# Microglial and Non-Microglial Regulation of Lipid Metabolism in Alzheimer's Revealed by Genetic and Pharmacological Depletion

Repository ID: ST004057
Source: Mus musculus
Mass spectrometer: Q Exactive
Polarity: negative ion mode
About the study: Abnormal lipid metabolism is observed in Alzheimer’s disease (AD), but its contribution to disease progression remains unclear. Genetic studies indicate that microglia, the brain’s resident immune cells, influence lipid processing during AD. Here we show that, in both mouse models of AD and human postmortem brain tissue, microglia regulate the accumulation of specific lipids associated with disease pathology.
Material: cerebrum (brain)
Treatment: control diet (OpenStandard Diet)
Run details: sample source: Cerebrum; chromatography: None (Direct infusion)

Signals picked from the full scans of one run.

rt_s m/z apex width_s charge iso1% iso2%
205 893.426 1.5e4 14 - - -
205 954.839 1.3e4 58 - - -
205 957.921 1.1e4 5 - - -
205 603.249 1.0e4 44 - - -
205 748.483 1.0e4 4 - - -
205 964.865 7.6e3 5 - - -
205 669.456 7.1e3 4 - - -
206 924.920 1.3e4 7 - - -
206 579.258 1.1e4 5 - - -
206 666.342 9.9e3 28 - - -
206 684.942 9.7e3 5 - - -
206 734.488 9.3e3 50 - - -
206 957.785 8.8e3 44 - - -
206 745.555 8.6e3 19 - - -
206 946.972 6.4e3 3 - - -
206 760.484 1.4e4 22 - - -
206 767.516 9.6e3 4 - - -
206 865.562 9.6e3 24 - - -
206 833.927 8.7e3 3 - - -
206 746.486 8.3e3 6 - - -
206 560.958 6.5e3 5 - - -
207 643.552 1.0e4 8 - - -
207 863.608 9.5e3 23 - - -
207 846.556 9.4e3 3 - - -
207 804.935 8.7e3 16 - - -
207 747.977 8.0e3 6 - - -
207 740.382 7.8e3 12 - - -
207 658.442 1.2e4 14 - - -
208 602.969 2.2e4 17 - - -
208 638.950 1.5e4 13 - - -
208 774.934 1.4e4 24 - - -
208 993.924 1.2e4 4 - - -
208 670.941 1.1e4 30 - - -
208 864.566 1.0e4 5 - - -
208 884.943 9.6e3 7 - - -
208 727.001 9.6e3 4 - - -
208 644.957 9.3e3 21 - - -
208 602.507 8.7e3 29 - - -
208 707.449 8.0e3 26 - - -
208 817.932 7.6e3 3 - - -
